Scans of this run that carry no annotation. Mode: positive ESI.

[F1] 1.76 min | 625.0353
MZ;Relative
540.006;11.5
622.029;100.0
623.032;18.0

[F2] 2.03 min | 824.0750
MZ;Relative
203.053;100.0
204.055;5.9
644.012;43.8
645.014;11.6

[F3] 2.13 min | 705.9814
MZ;Relative
84.960;4.7
602.019;11.7
644.010;100.0
645.016;9.5
646.031;4.4
685.976;7.7
705.981;21.7

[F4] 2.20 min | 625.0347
MZ;Relative
477.989;4.6
540.006;10.9
622.029;100.0
623.032;17.2

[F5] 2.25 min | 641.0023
MZ;Relative
518.007;34.2
602.023;100.0

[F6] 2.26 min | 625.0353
MZ;Relative
477.990;4.2
540.006;11.2
622.029;100.0
623.032;16.4

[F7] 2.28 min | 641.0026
MZ;Relative
582.024;21.0
602.019;100.0

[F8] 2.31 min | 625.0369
MZ;Relative
477.990;4.2
540.006;11.7
558.016;4.0
622.029;100.0
623.032;17.0

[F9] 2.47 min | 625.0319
MZ;Relative
477.989;4.2
540.006;11.4
622.029;100.0
623.032;17.4

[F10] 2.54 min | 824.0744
MZ;Relative
203.053;100.0
204.059;11.6
644.007;46.9
645.010;6.1

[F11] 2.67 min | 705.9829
MZ;Relative
602.028;13.8
622.042;4.5
644.008;100.0
645.013;5.8
646.033;4.5
705.976;30.1

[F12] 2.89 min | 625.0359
MZ;Relative
477.989;4.3
540.006;11.0
622.029;100.0
623.032;17.7

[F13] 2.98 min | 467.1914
MZ;Relative
140.067;4.9
303.050;100.0
304.054;21.7
305.157;8.9

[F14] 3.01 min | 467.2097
MZ;Relative
303.050;100.0
304.055;21.2
305.156;8.4
467.208;72.2

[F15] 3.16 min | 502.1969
MZ;Relative
121.028;17.2
136.061;4.9
148.061;56.4
149.065;4.2
202.109;15.0
220.119;35.1
221.118;7.8
325.032;13.5
382.168;10.5
502.194;100.0

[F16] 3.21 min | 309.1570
MZ;Relative
129.026;35.9
151.039;26.5
173.052;18.1
181.049;67.9
182.051;14.0
220.038;5.1
225.076;66.1
226.078;10.2
231.063;25.3
242.056;6.6
260.068;17.0
271.098;4.5
275.092;100.0
276.096;10.5
280.121;5.5

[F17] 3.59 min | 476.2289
MZ;Relative
147.118;4.3
177.055;9.6
221.080;100.0
222.085;30.3
223.087;7.3
417.156;4.7

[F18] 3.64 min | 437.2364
MZ;Relative
107.048;4.2
183.065;5.9
193.084;2.9
435.229;3.0
437.237;100.0

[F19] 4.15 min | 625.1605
MZ;Relative
477.989;5.1
540.006;12.4
558.016;4.0
622.029;100.0
623.031;21.6

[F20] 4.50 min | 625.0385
MZ;Relative
540.006;11.4
622.029;100.0
623.031;17.6

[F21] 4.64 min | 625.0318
MZ;Relative
477.990;4.2
540.006;10.6
622.029;100.0
623.032;17.8

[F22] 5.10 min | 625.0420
MZ;Relative
540.006;11.7
622.029;100.0
623.031;16.9

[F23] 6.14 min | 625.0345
MZ;Relative
477.990;4.2
540.006;10.2
622.029;100.0
623.031;17.1

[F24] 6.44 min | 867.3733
MZ;Relative
437.191;7.6
453.167;100.0
454.171;20.0
455.169;10.8

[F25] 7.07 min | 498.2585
MZ;Relative
104.107;21.3
125.000;5.3
184.073;100.0
185.076;6.0
313.274;4.1
478.328;5.5
496.339;16.8

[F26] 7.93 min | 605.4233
MZ;Relative
95.085;10.1
97.100;6.1
109.099;5.1
184.073;9.3
227.128;13.6
507.370;10.7
508.380;10.3
605.421;100.0

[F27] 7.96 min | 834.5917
MZ;Relative
146.980;6.5
184.074;100.0
185.080;4.4
207.998;4.7
651.536;12.3
654.549;4.0
747.494;4.5
775.523;10.4

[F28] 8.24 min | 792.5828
MZ;Relative
184.073;100.0
185.077;7.7
605.549;24.1
606.555;11.0
792.586;4.3

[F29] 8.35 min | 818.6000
MZ;Relative
146.982;7.0
184.073;100.0
185.077;8.4
631.565;17.8
632.569;9.6
633.581;13.8
634.586;6.6
759.532;17.0
760.538;11.5
818.606;11.6

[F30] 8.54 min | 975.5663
MZ;Relative
163.067;4.4
781.615;4.3
975.564;100.0

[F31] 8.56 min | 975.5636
MZ;Relative
146.981;4.4
353.267;25.2
644.015;10.7
681.347;5.2
697.333;4.3
722.554;4.1
723.541;4.1
766.581;3.9
782.545;4.0
813.498;3.8
975.567;100.0

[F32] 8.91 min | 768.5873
MZ;Relative
146.981;15.7
184.073;100.0
185.076;5.2
195.003;5.6
563.539;6.8
707.499;9.4
708.502;4.1
709.514;21.4
710.517;9.2
766.567;7.1
768.588;17.7

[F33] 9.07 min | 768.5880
MZ;Relative
86.097;4.6
146.982;20.6
184.073;100.0
563.542;9.0
564.544;5.7
585.523;5.4
707.498;7.0
709.516;33.1
710.517;16.6
766.573;4.6
768.587;27.9

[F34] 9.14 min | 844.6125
MZ;Relative
86.097;4.2
146.981;12.7
184.073;100.0
185.075;17.0
186.079;7.7
207.998;7.4
305.980;4.4
464.346;4.6
656.576;8.5
657.584;31.8
658.584;15.7
659.596;24.9
660.601;10.4
785.544;15.3
786.549;8.7
840.639;7.6
841.635;6.5
844.617;18.3

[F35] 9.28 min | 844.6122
MZ;Relative
104.109;4.9
125.000;5.1
146.983;9.7
184.072;100.0
185.076;20.5
186.081;9.4
208.000;5.6
656.575;9.7
657.579;31.8
658.586;24.0
659.596;24.4
660.595;13.5
661.557;7.0
661.588;7.4
782.577;5.4
783.526;5.8
785.548;15.7
786.548;6.5
840.641;6.2
841.640;8.6
842.604;4.2
844.606;15.1

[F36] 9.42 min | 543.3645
MZ;Relative
123.042;6.1
200.952;8.0
207.101;9.1
237.112;5.9
263.121;6.1
311.296;6.8
337.274;4.2
540.542;4.4
543.366;100.0

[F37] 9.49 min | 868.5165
MZ;Relative
123.114;4.0
146.979;7.6
184.073;39.9
207.996;14.5
265.252;8.9
283.020;11.5
305.981;100.0
306.981;13.4
307.978;4.7
605.549;77.5
606.551;31.7
607.553;9.8
687.522;5.8
768.589;9.0
802.501;4.7
808.580;4.4
866.500;11.4
868.516;35.9

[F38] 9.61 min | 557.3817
MZ;Relative
123.042;3.7
195.097;2.4
221.114;9.0
277.143;5.8
555.313;3.7
555.374;2.6
557.381;100.0

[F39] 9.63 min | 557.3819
MZ;Relative
123.040;8.8
179.070;7.3
181.081;6.2
184.887;4.9
195.100;7.8
209.081;4.9
221.115;9.4
222.115;5.7
223.094;5.0
226.953;4.8
237.108;6.7
277.146;5.8
293.170;4.9
311.147;5.8
311.293;5.5
353.187;5.2
501.397;7.1
555.322;4.9
557.383;100.0

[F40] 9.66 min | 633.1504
MZ;Relative
138.066;1.5
140.069;2.2
181.083;1.4
193.083;1.2
223.062;1.3
225.062;1.2
239.126;1.5
268.004;1.5
283.059;1.3
285.011;1.9
287.008;2.1
301.056;2.3
355.071;3.8
356.073;1.6
357.069;7.6
358.069;2.7
359.032;1.3
361.023;1.3
366.310;2.0
431.086;1.6
600.547;1.2
633.150;100.0

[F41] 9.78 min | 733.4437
MZ;Relative
120.969;6.8
184.073;100.0
185.076;7.8
277.215;6.6
339.291;36.5
340.292;12.9
392.292;6.9
589.486;9.2
590.485;4.1
591.568;9.5
595.474;22.5
596.480;10.7
617.453;23.9
618.461;11.5
635.466;6.9
715.429;14.6
716.433;6.5

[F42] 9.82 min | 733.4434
MZ;Relative
97.101;4.0
120.966;6.4
184.073;100.0
185.076;9.6
307.302;4.3
308.295;4.4
339.290;50.1
340.294;14.3
392.291;7.9
591.568;7.9
592.569;5.5
595.471;10.9
596.472;4.5
617.453;29.7
618.454;10.6
633.447;4.4
635.467;7.9
715.429;15.5
716.435;10.6

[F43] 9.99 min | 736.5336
MZ;Relative
184.073;4.4
320.261;0.6
482.309;1.0
575.504;0.8
592.574;0.6
736.534;100.0

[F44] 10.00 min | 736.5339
MZ;Relative
184.073;2.9
736.534;100.0

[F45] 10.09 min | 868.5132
MZ;Relative
104.108;5.4
184.074;20.2
207.999;11.2
303.985;5.8
305.981;100.0
306.981;16.9
587.556;4.8
605.549;46.2
606.553;25.5
607.556;5.5
866.506;8.1
866.572;5.5
868.508;54.5

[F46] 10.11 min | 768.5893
MZ;Relative
146.981;13.1
184.073;100.0
563.540;5.2
709.514;18.7
710.518;9.9
768.588;16.6

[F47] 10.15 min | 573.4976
MZ;Relative
95.086;2.7
109.103;1.4
123.040;3.9
181.083;1.7
184.076;2.7
195.098;1.3
237.109;1.4
263.131;1.3
334.284;1.9
459.360;1.3
554.501;2.2
556.528;2.3
571.471;3.9
573.497;100.0

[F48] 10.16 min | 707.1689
MZ;Relative
184.075;1.8
223.067;3.3
267.000;1.5
286.015;1.8
299.063;2.6
300.062;1.9
301.059;1.9
341.018;1.5
355.070;6.4
356.071;2.9
357.070;3.8
358.071;1.5
360.028;1.5
361.025;1.4
373.098;2.6
431.080;1.6
432.092;2.2
467.374;1.7
565.560;1.7
613.482;1.4
705.530;3.4
707.169;100.0

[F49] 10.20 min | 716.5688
MZ;Relative
184.073;100.0
185.076;4.8
282.280;6.7
536.504;30.8
537.506;13.3
554.512;7.1

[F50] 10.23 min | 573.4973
MZ;Relative
137.060;2.3
181.082;2.3
183.062;2.0
184.074;5.4
195.099;3.1
237.109;2.3
255.117;2.3
323.160;2.0
334.299;3.0
336.300;3.1
365.199;2.0
554.538;2.1
571.465;8.4
571.997;1.9
573.500;100.0

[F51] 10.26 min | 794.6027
MZ;Relative
184.073;100.0
185.076;6.0
519.293;15.8
606.552;7.5
735.530;4.9
794.603;5.0

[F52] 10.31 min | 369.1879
MZ;Relative
123.041;38.4
125.000;31.2
177.094;38.4
179.107;53.6
181.083;44.5
183.062;100.0
237.108;45.2
309.160;41.1
367.177;41.8
367.209;33.8
367.379;32.7

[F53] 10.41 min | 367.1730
MZ;Relative
123.041;52.8
183.063;61.3
209.079;94.3
223.096;42.9
237.109;100.0
249.106;44.8
264.269;45.8
307.119;42.0
324.329;41.0
365.152;57.6
365.189;44.8
367.168;46.7

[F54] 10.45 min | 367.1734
MZ;Relative
97.101;65.1
123.045;38.9
179.111;38.4
183.064;49.5
184.889;57.6
193.086;66.2
209.082;51.5
237.107;100.0
365.156;68.2
365.187;61.1

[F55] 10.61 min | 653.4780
MZ;Relative
181.080;5.3
209.079;2.7
237.108;3.5
253.100;3.4
295.154;3.0
317.208;12.7
319.217;2.7
337.276;5.8
373.236;3.0
481.269;2.6
650.454;3.0
651.328;5.1
651.449;4.6
651.515;2.5
653.475;100.0

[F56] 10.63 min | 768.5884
MZ;Relative
146.981;9.8
184.073;100.0
185.077;4.8
195.005;4.7
563.541;5.7
709.512;16.3
710.518;9.0
768.585;11.2

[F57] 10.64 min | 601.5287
MZ;Relative
81.069;2.8
107.085;2.9
109.100;2.7
137.058;4.0
181.082;2.7
183.059;3.0
197.079;2.3
211.092;2.3
293.168;2.5
507.396;2.4
515.455;2.4
543.475;2.3
557.502;3.2
558.010;2.5
598.518;3.5
599.338;2.6
599.463;3.8
599.524;9.0
601.527;100.0

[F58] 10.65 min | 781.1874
MZ;Relative
146.981;9.3
184.074;31.3
206.019;8.3
223.064;4.2
281.053;3.1
299.064;3.4
300.064;2.5
301.064;3.5
341.017;2.8
355.069;9.9
356.072;5.8
357.067;8.6
358.070;2.5
359.035;2.8
361.026;5.2
373.098;4.4
391.322;9.7
431.086;3.4
575.508;2.8
601.516;5.0
695.464;3.7
781.188;100.0

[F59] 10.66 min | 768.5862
MZ;Relative
146.982;7.5
184.073;100.0
195.002;6.1
563.544;5.6
709.514;17.8
710.516;8.4
768.590;10.2

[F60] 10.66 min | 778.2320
MZ;Relative
149.044;9.2
184.073;100.0
206.019;23.2
223.064;29.8
225.042;12.8
281.052;17.1
285.007;13.4
297.081;9.8
299.062;32.9
300.063;11.8
341.020;14.5
355.071;91.3
356.070;38.9
357.068;20.6
359.029;36.2
371.102;22.5
372.102;11.1
373.097;9.2
391.318;11.4
429.086;26.1
430.086;12.0
603.533;9.8

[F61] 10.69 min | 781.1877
MZ;Relative
120.966;5.5
146.982;14.9
184.074;100.0
185.073;4.4
206.020;19.5
237.110;4.8
299.069;5.2
357.064;11.6
358.070;5.0
361.030;4.8
391.319;42.2
392.296;9.8
575.507;7.0
579.537;5.0
597.478;10.9
599.499;9.6
601.519;15.1
641.588;5.2
695.452;6.0
696.458;5.4
778.551;4.6
781.186;98.1

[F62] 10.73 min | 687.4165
MZ;Relative
123.043;7.3
155.009;7.1
181.082;14.5
197.082;7.0
209.080;6.5
255.125;6.0
269.130;6.2
277.214;5.5
309.132;7.0
311.148;6.5
325.159;5.6
343.172;5.5
351.257;7.7
383.202;6.5
531.366;6.0
589.474;11.9
590.490;9.7
627.544;6.0
685.437;67.2
685.501;42.7
687.418;100.0

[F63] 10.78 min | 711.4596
MZ;Relative
95.086;14.5
120.967;28.4
123.118;8.6
131.083;8.3
181.081;9.3
209.082;6.8
237.113;6.9
317.247;7.2
433.226;11.5
573.484;38.8
574.492;21.6
575.493;9.4
595.467;100.0
596.473;22.0
611.461;7.6
613.485;14.8
693.450;56.4
694.450;25.3
695.445;7.7
708.182;6.5
709.374;9.9
709.453;6.6

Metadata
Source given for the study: food metagenome
Acquired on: maXis
Preparation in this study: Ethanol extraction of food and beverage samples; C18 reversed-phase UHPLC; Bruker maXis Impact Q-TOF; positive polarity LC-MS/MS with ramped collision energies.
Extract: ethanol
Method: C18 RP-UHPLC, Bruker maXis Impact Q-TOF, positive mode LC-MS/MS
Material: food and beverage
Project: Global Foodomics dataset 3500
Repository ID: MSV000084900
